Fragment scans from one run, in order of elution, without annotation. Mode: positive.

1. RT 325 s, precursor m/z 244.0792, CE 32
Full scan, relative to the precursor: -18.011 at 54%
85.029	19
181.918	13
216.241	13
226.068	11
229.931	21
230.006	11
244.076	100

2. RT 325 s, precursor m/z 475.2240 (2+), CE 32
70.065	16
72.081	43
74.060	15
84.045	37
84.081	42
86.097	34
110.071	100
129.067	11
129.103	52
130.049	14
147.077	17
148.061	28
156.103	13
201.124	59
229.120	34
247.129	54
260.160	18
422.351	13

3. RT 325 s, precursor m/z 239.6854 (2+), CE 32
72.080	7
80.561	7
81.070	18
84.081	7
89.060	17
107.051	8
109.101	7
131.118	19
207.033	10
209.068	12
211.027	11
224.968	7
225.042	100
226.046	20
227.024	29
242.035	9
259.045	10

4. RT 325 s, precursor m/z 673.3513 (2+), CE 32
101.071	9
102.055	6
110.072	15
129.102	48
130.050	8
131.082	18
147.076	12
185.165	17
186.124	10
213.160	6
231.099	7
234.110	12
242.113	14
636.337	8
642.352	7
651.357	100
651.858	54
673.347	34

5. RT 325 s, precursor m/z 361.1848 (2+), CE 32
55.314	72
101.906	94
173.130	100
183.329	75
204.106	90

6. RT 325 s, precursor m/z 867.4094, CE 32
72.081	55
84.044	55
86.096	61
90.036	43
101.071	41
102.056	27
110.072	100
204.039	27
233.830	26
255.862	31
409.185	32

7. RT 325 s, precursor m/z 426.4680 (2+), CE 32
71.944	25
72.081	42
72.934	23
84.081	59
86.096	100
104.595	24
110.072	100
129.102	31
201.123	52
356.637	27
775.821	30

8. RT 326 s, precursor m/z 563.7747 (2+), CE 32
83.060	28
84.044	97
84.081	49
86.096	64
102.055	66
110.071	100
129.102	63
130.050	60
140.070	45
147.077	58
184.108	49
212.103	41
470.187	44
556.627	27
559.028	43
559.278	38
563.783	83
583.273	28

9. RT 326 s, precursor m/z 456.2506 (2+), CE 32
70.065	17
72.081	57
84.045	19
84.081	23
86.096	62
110.072	88
129.103	20
153.450	11
179.993	12
183.110	12
201.124	100
229.119	18
248.160	17
251.288	10
456.251	56
463.006	11
659.566	14
683.374	13

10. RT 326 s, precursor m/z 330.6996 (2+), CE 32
66.148	44
68.371	43
74.061	56
84.045	46
84.080	44
85.170	36
86.097	100
90.728	40
98.985	47
102.385	40
106.050	58
116.070	57
129.101	46
148.845	42
187.146	64
187.493	46
188.127	74

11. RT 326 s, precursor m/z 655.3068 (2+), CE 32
101.071	5
110.071	44
129.102	7
185.165	13
207.124	12
231.107	5
235.119	8
319.140	9
465.222	6
493.221	6
526.260	5
564.771	10
565.268	5
573.776	5
646.295	5
655.308	100
778.046	5
783.719	5

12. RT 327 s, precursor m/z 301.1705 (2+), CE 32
70.065	100
71.069	4
98.060	4
105.034	4
116.070	8
126.055	10
132.590	15
167.119	3
181.115	16
181.618	5
195.113	25
213.126	5
283.051	7
292.166	15
303.057	4
361.220	8
389.217	21
390.219	3

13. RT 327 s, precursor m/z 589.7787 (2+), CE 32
84.044	23
84.081	23
86.096	100
101.071	20
110.071	49
128.107	22
129.102	26
130.050	31
136.076	24
147.077	39
173.129	33
183.113	29
187.144	26
201.123	34
296.197	17
681.969	90
682.301	83
682.632	23

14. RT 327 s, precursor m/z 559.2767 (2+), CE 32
84.045	76
84.081	42
86.097	72
102.055	30
110.072	100
129.102	52
130.050	44
140.071	44
147.077	42
184.108	25
185.093	24
212.104	25
554.527	37
554.775	32
555.023	25
559.281	83
668.337	24
668.674	29

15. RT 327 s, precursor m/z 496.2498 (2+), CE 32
72.081	100
84.044	50
84.081	16
86.096	94
101.071	21
102.055	31
110.071	31
129.102	21
130.050	23
140.070	14
147.077	21
185.165	46
213.159	13
231.097	11
523.602	17
556.625	19
563.292	19
563.540	15

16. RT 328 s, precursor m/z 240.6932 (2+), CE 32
72.081	21
81.070	46
84.081	23
99.081	22
105.034	17
112.112	24
174.139	22
181.917	21
214.170	42
222.682	24
223.176	100
223.677	23
226.047	37
227.021	65
229.000	59
231.690	26
243.019	34
259.048	24

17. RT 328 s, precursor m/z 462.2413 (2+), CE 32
64.054	17
70.065	48
72.081	36
84.045	52
84.081	53
86.097	52
102.055	21
110.071	100
129.102	73
280.551	19
409.560	31
418.225	34

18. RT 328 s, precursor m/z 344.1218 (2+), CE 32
50.479	76
51.014	65
73.202	68
110.072	100
139.389	77
201.124	87
266.175	94
288.327	81
404.892	88
543.838	94

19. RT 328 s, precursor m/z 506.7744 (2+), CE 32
84.081	8
86.096	36
87.055	12
88.039	10
110.071	57
129.102	21
141.102	9
183.113	9
201.123	100
229.118	18
266.161	20
343.161	9
349.208	9
392.718	9
447.246	10
486.268	10
497.772	10
506.775	81

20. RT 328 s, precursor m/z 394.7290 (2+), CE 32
72.081	100
84.045	24
84.081	23
86.096	39
90.055	35
101.071	14
129.102	70
140.070	15
184.110	13
189.123	14
240.135	19
282.662	15
327.203	44
327.703	14
341.207	13
385.724	69
386.225	20
583.308	21

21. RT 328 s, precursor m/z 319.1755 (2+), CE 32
84.044	13
85.029	9
110.072	15
130.050	12
156.077	6
204.637	6
218.159	8
232.157	13
246.155	23
246.655	8
255.159	10
269.159	9
287.168	15
287.664	7
296.173	48
296.674	14
310.170	16
319.176	100

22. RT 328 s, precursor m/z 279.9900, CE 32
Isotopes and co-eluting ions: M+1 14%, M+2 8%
85.028	3
105.034	100
134.061	2
149.024	4
162.055	3
205.991	2
224.001	3
279.991	5

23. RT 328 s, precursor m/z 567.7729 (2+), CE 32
84.044	24
84.081	8
86.097	14
102.055	17
110.072	33
129.102	11
130.050	11
140.071	12
147.077	12
474.232	12
489.241	15
530.775	23
531.272	11
545.779	100
546.280	47
563.288	27
563.537	35
563.786	22

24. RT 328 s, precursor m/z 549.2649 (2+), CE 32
84.044	8
86.096	10
110.071	36
127.087	9
142.086	10
156.077	29
169.097	6
187.108	78
215.102	27
239.151	6
335.170	9
442.217	12
532.272	9
549.265	100
669.334	18
784.363	14
785.358	6
883.425	11

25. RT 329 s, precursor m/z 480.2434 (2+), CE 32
70.065	22
72.081	67
84.045	27
84.081	16
86.097	35
88.039	17
110.072	39
112.113	15
129.102	18
129.139	13
141.102	18
169.097	22
186.124	100
214.118	40
406.296	14
532.272	43
647.299	26
746.369	33

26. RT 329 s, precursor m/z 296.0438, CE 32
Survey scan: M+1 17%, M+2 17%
84.081	46
86.096	63
192.031	49
208.880	36
236.024	100
254.034	86

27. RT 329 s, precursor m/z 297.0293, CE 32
73.047	20
84.081	4
91.057	8
136.179	3
165.971	3
225.042	11
248.989	8
265.020	33
266.996	36
280.985	5
281.052	79
281.122	4
283.031	100
285.044	10

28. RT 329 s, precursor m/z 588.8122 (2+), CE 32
84.044	36
84.081	18
86.096	65
101.071	21
110.071	100
129.102	27
130.050	15
136.075	17
185.165	48
201.124	18
237.124	15
671.344	17
671.675	14
708.028	16
708.356	36
708.687	27
714.028	18
714.362	22

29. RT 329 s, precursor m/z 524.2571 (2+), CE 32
84.045	95
84.081	25
86.097	82
88.040	16
101.071	27
110.071	100
129.067	16
129.102	32
185.165	20
201.124	92
202.129	15
502.261	35
502.763	14
616.001	27
616.332	21
643.346	16
649.354	15
655.031	21

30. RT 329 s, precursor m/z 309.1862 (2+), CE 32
84.081	24
85.029	12
110.072	13
111.325	11
137.045	100
161.069	14
162.056	47
190.875	13
191.079	16
208.882	16
218.870	25
262.893	20
268.174	22
277.180	17
291.178	64
291.677	18
300.183	44
445.307	20

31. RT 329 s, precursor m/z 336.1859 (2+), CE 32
107.049	9
110.071	14
119.049	14
123.044	22
147.044	17
165.055	19
281.175	15
281.673	6
290.180	20
290.682	7
304.178	15
304.674	7
312.678	15
313.183	62
313.684	20
327.179	10
336.186	100
352.249	13

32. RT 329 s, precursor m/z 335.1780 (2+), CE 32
107.049	11
110.071	15
119.049	16
123.044	26
147.044	18
165.055	23
280.168	13
289.173	15
289.675	6
303.171	16
303.671	8
312.175	66
312.678	22
313.181	7
326.172	12
332.221	8
335.181	100
350.232	16

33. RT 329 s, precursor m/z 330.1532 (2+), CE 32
84.045	100
86.096	78
101.071	20
113.071	14
132.102	31
136.076	18
141.066	21
157.060	16
185.056	10
191.572	9
197.130	18
210.087	11
243.134	12
244.092	9
254.076	9
272.086	9
290.125	20
338.145	10

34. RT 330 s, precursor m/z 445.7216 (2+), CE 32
84.081	11
86.096	32
110.071	97
120.081	77
129.102	16
195.087	23
253.117	15
263.124	8
305.668	17
314.149	8
336.659	12
370.186	7
379.203	71
379.704	21
393.201	19
436.718	8
445.722	100
638.323	7

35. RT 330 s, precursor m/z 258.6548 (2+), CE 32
56.050	24
58.065	13
84.044	100
84.081	36
85.029	16
86.097	48
104.107	10
112.112	12
129.102	74
213.089	9
236.643	8
240.134	35
250.696	33
258.654	27
260.198	11
359.194	9
371.228	18
389.237	24

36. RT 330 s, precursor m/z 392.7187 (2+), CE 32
74.060	33
84.081	19
86.096	53
87.056	20
88.039	38
110.072	100
120.065	33
129.102	45
158.093	56
159.075	22
186.087	35
251.150	17
266.161	38
340.690	20
349.211	20
384.209	23
392.720	80
486.269	23

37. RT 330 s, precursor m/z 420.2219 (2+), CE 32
72.081	16
84.044	100
86.096	70
101.071	50
110.071	81
129.067	29
129.102	33
132.102	42
156.077	18
197.128	27
223.155	42
242.149	19
243.134	32
251.150	47
281.640	26
434.216	16
452.225	21
580.288	17

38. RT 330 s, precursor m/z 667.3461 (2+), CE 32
110.072	12
129.102	70
130.050	10
147.076	14
186.124	10
210.113	11
234.109	12
583.309	10
619.326	25
619.824	11
625.324	16
640.330	26
640.826	15
649.334	22
649.838	14
658.341	100
658.843	55
667.349	29

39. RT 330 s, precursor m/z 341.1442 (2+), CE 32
80.026	13
84.045	100
86.096	75
101.071	34
110.072	37
119.082	13
132.102	30
157.061	19
215.991	15
216.090	13
302.813	15
350.141	17
378.143	18
395.165	18
478.198	29
563.238	14

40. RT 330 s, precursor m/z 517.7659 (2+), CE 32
72.081	79
84.045	50
84.081	70
86.097	100
101.072	19
102.056	22
110.072	77
112.112	35
129.103	96
129.139	27
147.077	23
185.094	21
201.123	55
389.282	29
473.278	42
517.770	89
584.594	22
584.934	26

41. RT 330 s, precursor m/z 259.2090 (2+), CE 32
56.050	29
58.065	19
84.044	100
84.081	46
86.096	51
112.112	15
129.102	78
185.094	8
218.870	9
222.124	9
236.643	9
240.134	36
250.695	45
251.198	13
259.211	25
359.194	8
371.227	19
389.236	19

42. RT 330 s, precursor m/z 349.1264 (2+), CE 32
86.097	63
87.100	10
129.102	12
168.553	28
183.557	21
247.589	27
248.080	44
253.064	17
261.057	12
261.582	17
262.078	31
270.589	100
271.090	11
327.132	100
327.634	25
336.098	10
379.034	9
540.184	9

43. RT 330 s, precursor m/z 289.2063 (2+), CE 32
67.195	17
77.273	15
84.080	26
94.045	18
99.044	100
100.048	52
102.056	29
131.050	69
144.102	38
149.060	18
200.099	29
229.019	31
434.308	62

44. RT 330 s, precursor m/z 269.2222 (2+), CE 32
51.865	8
58.066	20
81.070	8
84.081	23
104.345	7
112.112	27
121.102	8
160.439	8
189.053	9
202.668	8
251.211	7
251.704	26
260.213	18
260.708	51
261.210	17
269.221	100

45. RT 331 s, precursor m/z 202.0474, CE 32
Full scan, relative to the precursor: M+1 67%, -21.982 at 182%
84.960	31
156.041	34
160.014	59
173.983	45
174.051	81
184.041	44
188.022	34
189.002	31
202.047	100

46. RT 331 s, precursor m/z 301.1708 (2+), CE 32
60.081	31
70.065	100
79.054	56
80.058	35
85.028	63
86.032	24
97.065	92
98.069	52
110.071	14
140.079	13
181.117	16
195.114	27
224.100	15
241.104	13
242.111	30
283.051	29
303.060	20
389.220	22

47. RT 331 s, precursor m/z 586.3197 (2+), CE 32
84.045	7
84.081	35
102.055	8
129.102	100
130.050	13
147.076	15
186.124	19
217.082	6
234.108	15
240.134	13
257.161	6
419.225	6
490.262	10
565.298	7
583.308	9
586.320	86
589.330	6
682.377	4

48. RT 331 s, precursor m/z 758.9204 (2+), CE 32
105.066	9
129.102	22
130.050	4
147.077	8
181.061	4
186.124	5
216.098	18
240.135	4
260.160	4
299.133	3
660.368	3
685.886	5
687.366	5
731.404	5
758.923	100
786.437	4
830.473	3
857.478	3

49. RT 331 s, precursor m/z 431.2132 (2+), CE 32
83.060	3
86.097	5
110.071	98
138.066	6
178.134	12
223.156	26
251.150	21
365.666	6
370.132	6
374.671	10
375.175	3
422.700	4
431.213	100
483.218	5
498.189	12
611.276	33
612.281	7
724.361	12

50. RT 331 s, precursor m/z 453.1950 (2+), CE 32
86.097	3
110.071	15
111.074	3
176.067	6
201.124	3
223.156	3
224.159	4
251.150	3
252.155	4
435.220	4
438.190	29
438.691	11
444.188	6
453.195	100
483.205	3
853.393	9
854.396	4
883.411	3

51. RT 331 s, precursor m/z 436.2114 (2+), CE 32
72.081	100
84.044	39
84.081	29
86.096	24
101.071	17
110.072	55
118.086	16
129.102	69
139.051	17
209.057	57
227.065	52
239.150	19
240.136	20
284.089	21
337.150	23
355.160	30
361.208	20
436.212	33

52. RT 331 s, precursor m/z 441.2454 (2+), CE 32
84.044	18
84.081	12
86.097	55
88.040	13
110.071	65
129.103	17
201.123	100
218.150	12
229.118	17
254.124	15
266.161	12
309.119	13
318.128	12
423.162	24
432.168	36
432.658	16
441.252	29
653.380	13

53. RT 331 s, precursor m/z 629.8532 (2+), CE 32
102.055	6
129.069	12
129.102	70
130.050	11
147.076	13
186.124	16
196.145	20
197.128	15
214.155	19
224.137	7
234.108	16
240.134	14
419.225	8
548.278	7
620.850	33
621.344	48
621.838	18
629.854	100

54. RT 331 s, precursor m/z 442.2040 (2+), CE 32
72.081	13
84.080	4
86.096	11
87.055	4
110.071	17
129.102	4
141.102	5
186.124	29
201.123	15
214.119	20
229.119	5
313.190	7
385.660	23
386.164	7
432.672	5
442.203	100
748.330	8
861.426	10

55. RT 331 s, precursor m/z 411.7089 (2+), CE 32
84.045	98
86.097	79
101.071	21
110.071	100
129.066	15
129.101	17
132.102	29
178.134	15
197.129	35
223.155	44
243.134	44
251.151	49
281.640	15
308.164	17
371.189	17
394.189	21
434.218	17
452.226	26

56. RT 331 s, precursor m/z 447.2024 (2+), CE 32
70.065	71
72.081	55
84.044	37
84.081	23
86.096	61
101.071	26
110.071	100
129.102	28
136.076	14
187.144	25
196.063	14
288.601	22
302.603	15
367.636	15
381.636	19
382.133	15
395.669	15
403.155	20

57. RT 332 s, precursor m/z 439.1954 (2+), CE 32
72.081	13
84.045	15
84.081	5
86.096	19
87.055	8
88.040	7
110.071	100
130.046	6
130.069	6
164.119	8
201.124	7
209.139	19
237.134	11
253.093	7
334.151	7
352.160	8
434.205	8
434.452	5

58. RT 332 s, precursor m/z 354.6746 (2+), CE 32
84.044	100
86.097	14
101.071	36
110.071	49
129.066	33
132.102	10
197.128	13
223.156	27
240.096	14
243.134	22
251.151	33
281.642	12
308.162	10
337.158	9
365.195	9
434.212	13
452.224	13
469.255	10

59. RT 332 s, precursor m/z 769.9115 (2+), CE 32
129.102	7
147.077	2
181.061	3
199.072	2
216.098	8
240.137	2
299.135	2
682.357	2
682.879	2
696.876	3
753.383	5
760.897	2
761.400	3
769.908	100
852.460	5
965.547	5
1093.609	2
1323.740	2

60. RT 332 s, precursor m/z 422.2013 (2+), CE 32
70.029	15
70.065	100
87.055	39
88.039	16
167.045	8
185.056	28
229.155	42
255.109	6
339.627	7
386.179	6
399.197	7
422.207	9
556.210	8
581.191	10
598.223	9
614.323	18
615.256	12
729.351	6

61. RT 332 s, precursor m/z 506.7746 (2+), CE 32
72.081	48
84.045	28
84.081	43
86.097	37
105.066	52
129.102	86
130.050	48
147.077	59
186.125	21
216.098	56
338.650	31
347.166	100
347.666	37
368.177	76
368.677	33
441.703	32
497.220	21
497.716	26

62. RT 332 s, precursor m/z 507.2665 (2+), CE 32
72.081	56
84.044	28
84.081	54
86.096	41
105.066	59
110.072	21
129.103	96
130.050	48
147.076	65
216.097	48
339.154	33
347.167	39
347.667	100
348.167	27
368.176	27
368.679	67
442.204	37
498.212	27

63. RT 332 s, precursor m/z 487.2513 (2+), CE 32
72.081	48
88.039	11
112.087	5
127.087	16
141.102	18
169.097	18
183.114	5
186.124	100
201.123	9
214.118	32
229.118	9
239.149	5
313.184	5
416.182	5
532.272	20
661.314	20
760.385	50
761.387	11

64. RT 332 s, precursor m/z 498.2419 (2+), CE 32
72.081	5
141.102	1
169.099	2
186.124	10
214.119	5
229.120	1
369.202	2
424.713	1
433.720	12
434.220	4
464.221	1
489.729	3
490.229	1
498.242	100
532.271	2
765.338	1
973.500	3
974.493	1

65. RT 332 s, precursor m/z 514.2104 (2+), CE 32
72.081	48
110.071	11
112.087	12
141.102	12
169.097	11
186.124	46
214.119	14
376.164	33
379.108	15
426.688	11
440.682	24
449.690	16
462.204	53
462.704	27
496.179	11
505.205	36
505.699	23
514.210	100

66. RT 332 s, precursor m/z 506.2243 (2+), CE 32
72.081	21
84.081	16
86.097	13
105.066	18
129.102	32
130.050	17
147.076	27
216.098	22
338.653	24
347.165	65
347.668	19
368.176	50
368.677	19
432.702	13
441.702	26
497.217	17
497.713	13
506.225	100

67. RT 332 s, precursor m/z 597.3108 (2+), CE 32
84.045	4
84.081	8
102.055	4
110.072	3
129.102	21
130.050	5
147.076	4
234.109	2
240.135	4
256.092	2
491.300	3
512.246	5
565.299	2
583.322	3
588.804	4
597.311	100
611.311	6
724.396	7

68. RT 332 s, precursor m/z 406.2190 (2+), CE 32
86.096	38
88.039	9
110.071	57
129.103	6
141.102	8
147.113	7
156.076	8
156.103	6
183.113	9
201.124	100
202.126	6
229.118	15
266.161	9
284.172	14
348.704	7
406.219	33
468.291	6
583.320	24

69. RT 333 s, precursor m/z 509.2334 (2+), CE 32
72.081	16
87.055	21
186.124	13
371.183	9
435.707	8
436.209	8
444.711	17
482.195	15
482.692	8
490.708	8
491.199	42
491.700	19
499.232	9
500.215	13
500.717	11
509.233	100
677.358	11
719.380	6

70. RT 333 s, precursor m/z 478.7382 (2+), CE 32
72.081	100
88.039	42
127.087	15
141.102	20
168.113	23
169.096	22
186.124	49
187.107	51
209.128	19
214.118	16
435.222	61
435.724	20
478.742	23
532.272	22
643.305	30
661.316	24
724.363	20
742.375	19

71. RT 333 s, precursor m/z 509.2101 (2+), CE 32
72.081	39
87.055	52
186.124	37
371.184	19
435.703	21
436.212	20
444.712	41
445.213	17
482.195	46
482.693	18
490.712	18
491.200	100
491.700	44
499.232	21
500.214	33
500.717	23
677.363	23
719.385	17

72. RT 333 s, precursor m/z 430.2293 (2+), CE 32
70.065	4
72.081	100
112.087	4
115.087	3
171.149	72
172.152	5
183.113	8
199.144	26
201.124	9
229.119	5
239.150	4
241.130	3
416.178	5
532.273	17
643.308	4
661.317	42
662.314	8
760.386	6

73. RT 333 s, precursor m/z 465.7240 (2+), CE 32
70.065	8
72.081	22
81.414	6
84.045	11
86.096	11
110.071	100
164.119	12
169.098	7
186.125	8
209.139	41
210.142	7
215.613	7
229.154	7
237.134	40
334.150	30
338.171	6
352.162	28
437.255	12

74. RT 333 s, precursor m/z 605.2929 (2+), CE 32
84.045	5
84.081	6
110.072	5
129.102	7
254.135	4
262.644	6
318.180	7
434.737	3
466.736	4
486.237	4
488.742	6
541.271	5
583.279	11
583.784	4
596.296	9
596.786	13
597.276	5
605.297	100

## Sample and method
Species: Homo sapiens
MS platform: Thermo Q Exactive HF-X Orbitrap
Preparation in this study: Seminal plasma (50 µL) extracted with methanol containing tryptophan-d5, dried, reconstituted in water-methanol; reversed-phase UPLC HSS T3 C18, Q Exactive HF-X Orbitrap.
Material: seminal plasma
Birth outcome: Not-live birth
Clinical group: normal semen quality
Sample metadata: seminal quality: NSQ
Study: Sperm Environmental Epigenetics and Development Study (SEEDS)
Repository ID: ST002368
